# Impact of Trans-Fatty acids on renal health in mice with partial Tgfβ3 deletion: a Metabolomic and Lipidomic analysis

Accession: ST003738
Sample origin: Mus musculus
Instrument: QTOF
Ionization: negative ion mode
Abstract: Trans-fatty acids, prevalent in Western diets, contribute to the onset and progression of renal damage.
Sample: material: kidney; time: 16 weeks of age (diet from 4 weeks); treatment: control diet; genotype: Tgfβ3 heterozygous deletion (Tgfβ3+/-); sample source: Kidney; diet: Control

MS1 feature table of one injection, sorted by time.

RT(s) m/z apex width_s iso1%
1247 330.895 9.7e2 58 -
1248 129.867 1.9e3 230 -
1248 200.941 9.6e2 30 -
1249 1162.176 9.8e2 102 -
1250 1190.160 1.7e3 165 -
1250 129.976 1.6e3 109 -
1250 494.876 1.1e3 189 -
1250 61.989 1.0e3 46 -
1250 880.085 9.8e2 47 -
1250 514.894 9.6e2 11 -
1251 291.885 9.6e2 19 -
1252 1171.213 1.2e3 144 100
1252 236.950 9.6e2 5 -
1252 149.908 9.3e2 54 -
1253 113.942 1.0e3 13 -
1254 1202.184 1.0e3 155 -
1254 342.843 9.6e2 28 -
1255 180.900 3.2e3 126 -
1255 308.858 1.0e3 20 -
1256 446.905 1.1e3 68 -
1256 523.989 1.0e3 48 -
1257 319.890 1.0e3 26 -
1258 413.000 1.3e3 39 -
1258 170.911 1.2e3 113 -
1258 954.104 9.5e2 21 -
1258 523.779 9.4e2 40 -
1259 281.952 1.0e3 17 -
1260 233.946 1.0e3 41 -
1261 188.947 1.5e3 13 -
1262 136.863 1.1e3 119 -
1263 236.948 1.3e3 10 -
1263 147.011 1.1e3 80 -
1263 303.882 1.1e3 10 -
1264 1192.156 1.1e3 126 -
1264 745.047 9.7e2 120 -
1264 398.882 9.5e2 47 -
1265 274.863 1.1e3 44 -
1266 144.923 1.1e3 20 -
1267 353.856 1.2e3 17 -
1267 219.950 1.1e3 10 -
1267 327.183 1.0e3 11 -
1268 178.950 1.0e3 24 -
1269 386.983 9.4e2 44 -
1270 556.814 9.6e2 12 -
1271 84.939 1.1e3 11 -
1271 476.829 9.9e2 22 -
1272 291.884 1.2e3 10 -
1272 806.984 1.0e3 8 -
1273 1258.210 1.4e3 122 -
1273 248.886 1.0e3 13 -
1273 1261.207 1.0e3 94 -
1273 201.895 9.8e2 61 -
1273 225.897 9.4e2 72 -
1274 977.130 9.5e2 9 -
1275 1249.183 1.5e3 150 96
1275 365.890 1.5e3 73 -
1275 149.908 1.1e3 18 -
1275 384.862 1.0e3 33 -
1275 484.832 9.9e2 34 -
1277 143.937 1.6e3 91 -
1277 377.947 1.2e3 31 -
1278 1248.185 1.3e3 146 -
1278 270.975 1.1e3 9 -
1279 188.944 1.6e3 7 -
1279 376.949 1.3e3 51 -
1279 310.859 1.0e3 39 -
1279 236.928 9.8e2 24 -
1280 188.933 1.6e3 24 -
1280 1262.190 1.2e3 137 -
1280 236.949 1.2e3 16 -
1280 170.910 1.0e3 8 -
1280 269.131 9.7e2 47 -
1280 340.204 9.6e2 26 -
1281 522.991 1.0e3 8 -
1282 768.709 1.1e3 21 -
1283 178.950 1.2e3 14 -
1283 1245.233 9.4e2 27 -
1285 324.890 1.5e3 70 -
1285 281.951 1.0e3 29 -
1286 341.109 1.5e3 498 -
1288 116.986 1.1e3 20 -
1288 451.971 1.1e3 9 -
1288 804.069 1.0e3 272 -
1289 219.951 1.1e3 10 -
1289 61.989 1.0e3 30 -
1290 272.866 1.1e3 13 -
1291 147.011 1.2e3 10 -
1291 250.984 1.2e3 84 -
1291 372.900 1.1e3 12 -
1292 340.985 1.3e3 329 -
1292 248.885 1.0e3 8 -
1292 1265.179 9.9e2 79 -
1293 460.990 9.7e2 31 -
1294 202.937 2.3e3 76 -
1294 556.813 1.1e3 16 -
1294 306.861 1.0e3 16 -
1295 110.978 2.0e3 110 -
1295 416.849 1.1e3 91 -
1295 196.920 9.5e2 51 -
1295 255.941 9.4e2 6 -
1296 426.891 1.1e3 118 -
1296 149.908 9.4e2 5 -
1296 592.835 9.3e2 43 -
1297 267.934 1.0e3 43 -
1298 160.976 1.6e3 5 -
1298 489.828 1.2e3 117 -
1298 151.896 1.1e3 18 -
1298 730.051 9.5e2 70 -
1299 523.988 1.1e3 25 -
1299 520.909 9.6e2 60 -
1301 412.998 1.4e3 35 -
1301 611.541 1.2e3 11 -
1302 384.861 1.1e3 18 -
1302 404.977 1.1e3 51 -
1302 1245.231 9.4e2 53 -
1303 455.791 1.1e3 8 -
1303 217.952 1.1e3 16 -
1304 248.883 1.3e3 25 -
1304 1275.205 1.2e3 119 -
1304 297.047 1.0e3 20 -
1305 147.964 2.8e3 266 -
1305 172.867 2.0e3 215 -
1305 229.916 1.0e3 38 -
1305 276.898 9.8e2 5 -
1306 191.951 2.9e3 601 -
1306 1251.179 1.2e3 139 86
1306 1260.208 1.2e3 159 -
1306 372.900 1.1e3 52 -
1306 248.937 1.1e3 7 -
1306 233.930 9.9e2 19 -
1306 342.849 9.9e2 38 -
1306 510.981 9.8e2 16 -
1307 219.950 1.6e3 10 -
1307 610.975 1.1e3 24 -
1307 147.893 9.5e2 28 -
1308 188.941 1.7e3 15 -
1308 281.952 1.1e3 29 -
1308 236.927 1.1e3 13 -
1308 365.890 1.1e3 12 -
1308 330.895 1.1e3 90 -
1309 207.921 1.2e3 128 -
1309 239.904 1.1e3 47 -
1309 116.986 1.1e3 6 -
1310 1264.180 1.2e3 139 -
1310 478.822 9.6e2 13 -
1311 1273.208 1.5e3 150 -
1311 233.945 1.3e3 36 -
1311 1259.211 1.2e3 154 -
1311 178.992 1.1e3 9 -
1311 124.935 1.0e3 20 -
1313 166.866 1.1e3 33 -
1313 446.905 9.9e2 45 -
1313 556.814 9.3e2 51 -
1314 141.889 1.3e3 39 -
1314 123.878 1.1e3 17 -
1314 151.894 1.1e3 51 -
1314 365.890 9.9e2 51 -
1315 1274.206 1.5e3 156 -
1315 618.783 9.5e2 96 -
1316 144.923 9.8e2 17 -
1317 878.088 1.2e3 244 -
1317 246.936 9.9e2 26 -
1318 342.850 1.1e3 7 -
1318 523.778 1.1e3 82 -
1318 113.942 1.0e3 37 -
1319 353.858 1.3e3 148 -
1319 382.987 9.7e2 6 -
1320 225.916 1.1e3 50 -
1320 61.989 1.0e3 65 -
1320 376.949 9.7e2 15 -
1321 291.885 1.1e3 76 -
1321 542.823 9.8e2 14 -
1323 264.999 9.4e2 34 -
1324 116.986 1.4e3 11 -
1324 418.849 9.5e2 16 -
1325 272.866 1.1e3 29 -
1326 200.986 1.2e3 86 -
1326 1036.993 1.1e3 65 -
1326 354.980 1.1e3 53 -
1328 98.939 1.9e3 728 -
1328 258.982 1.5e3 146 -
1328 1263.186 1.1e3 130 -
1328 706.958 9.6e2 12 -
1329 1272.207 1.4e3 158 -
1329 94.995 9.6e2 9 -
1330 236.928 1.1e3 9 -
1331 117.935 1.3e3 156 -
1331 152.899 1.3e3 125 -
1331 413.000 1.3e3 12 -
1332 162.933 1.0e3 98 -
1333 362.942 1.4e3 121 -
1333 276.900 1.0e3 31 -
1334 229.916 1.0e3 12 -
1335 248.884 1.1e3 15 -
1335 550.799 9.7e2 106 -
1335 329.959 9.3e2 29 -
1336 188.942 1.7e3 17 -
1336 480.879 1.1e3 92 -
1336 144.923 1.1e3 35 -
1336 185.923 1.0e3 9 -
